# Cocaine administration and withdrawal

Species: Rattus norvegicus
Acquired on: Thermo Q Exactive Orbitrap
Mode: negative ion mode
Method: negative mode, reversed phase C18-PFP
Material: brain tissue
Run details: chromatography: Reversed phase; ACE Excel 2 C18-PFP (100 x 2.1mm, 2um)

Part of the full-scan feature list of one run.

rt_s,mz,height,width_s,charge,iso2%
350,958.0,2.2e4,4,-,-
350,630.4,1.9e4,3,-,-
350,919.4,1.8e4,7,-,-
350,938.1,1.7e4,2,-,-
350,143.1,1.6e4,6,-,-
350,912.3,1.5e4,7,-,-
350,971.1,1.4e4,3,1,-
350,994.1,1.2e4,5,-,-
350,369.3,1.1e4,3,-,-
350,944.0,1.1e4,5,-,-
350,987.5,9.9e3,12,-,-
350,907.8,9.6e3,3,-,-
350,793.6,6.0e3,3,-,-
350,291.3,3.5e4,2,1,-
350,654.9,1.9e4,5,-,-
350,848.7,1.9e4,5,-,-
350,971.5,1.6e4,3,-,-
350,620.7,1.6e4,6,-,-
350,397.3,1.3e4,8,-,-
350,937.2,8.2e3,3,-,-
351,886.9,3.7e4,5,-,-
351,350.4,3.5e4,3,-,-
351,314.2,3.0e4,4,-,-
351,864.3,2.3e4,4,-,-
351,443.3,1.8e4,1,-,-
351,326.6,1.6e4,3,-,-
351,316.3,1.6e4,3,-,-
351,846.6,1.3e4,6,-,-
351,893.1,1.2e4,3,-,-
351,213.1,1.1e4,4,-,-
351,920.8,1.1e4,6,-,-
351,856.0,1.1e4,8,-,-
351,821.6,1.0e4,8,-,-
351,813.4,9.4e3,5,-,-
351,995.8,9.3e3,7,-,-
351,438.5,9.1e3,6,-,-
351,775.8,8.1e3,3,-,-
351,372.4,6.2e3,3,-,-
351,980.8,2.4e4,7,-,-
351,882.5,1.8e4,5,-,-
351,819.5,1.7e4,5,1,-
351,861.8,1.6e4,5,-,-
351,538.5,1.2e4,6,-,-
351,441.4,9.8e3,3,-,-
351,855.3,9.8e3,4,-,-
351,935.3,8.4e3,4,-,-
351,349.3,8.1e3,3,-,-
351,682.2,6.4e3,2,-,-
351,844.2,6.0e3,2,-,-
351,567.6,5.8e3,6,-,-
351,424.9,5.6e3,5,-,-
352,897.2,3.8e4,30,-,-
352,910.3,2.3e4,10,-,-
352,881.6,1.8e4,6,-,-
352,943.3,1.4e4,8,-,-
352,939.7,1.2e4,8,-,-
352,524.5,1.1e4,9,1,-
352,995.2,1.1e4,7,-,-
352,642.6,1.0e4,6,-,-
352,839.9,1.0e4,3,-,-
352,533.5,1.0e4,5,-,-
352,936.1,9.5e3,8,-,-
352,924.6,8.2e3,5,-,-
352,968.1,8.1e3,2,-,-
352,605.5,7.1e3,6,-,-
352,341.2,2.0e4,2,-,-
352,836.5,1.7e4,5,-,-
352,871.8,1.3e4,7,-,-
352,656.8,1.2e4,4,-,-
352,931.4,1.2e4,5,-,-
352,804.3,9.9e3,4,-,-
352,639.3,9.3e3,8,-,-
352,764.3,7.6e3,3,-,-
352,521.6,7.0e3,11,-,-
352,457.4,6.9e3,5,-,-
352,998.2,5.8e3,4,-,-
352,898.5,3.2e4,3,-,-
352,692.2,2.6e4,8,-,-
352,731.4,1.9e4,4,-,-
352,473.4,1.6e4,2,-,-
352,644.8,1.6e4,5,-,-
352,866.3,1.4e4,7,-,-
352,475.5,1.3e4,13,-,-
352,976.9,1.1e4,8,-,-
352,474.3,9.8e3,3,-,-
352,805.2,9.0e3,5,-,-
352,563.6,8.9e3,3,-,-
352,343.5,8.4e3,2,-,-
352,775.6,6.7e3,3,-,-
352,165.0,6.2e3,6,-,-
353,788.6,2.2e4,4,-,-
353,729.8,2.1e4,7,-,-
353,914.0,1.9e4,3,-,-
353,893.5,1.6e4,5,-,-
353,622.9,1.6e4,4,-,-
353,658.9,1.5e4,6,-,-
353,782.0,1.2e4,2,-,-
353,467.5,8.6e3,6,-,-
353,765.9,7.9e3,2,-,-
353,580.6,7.0e3,3,-,-
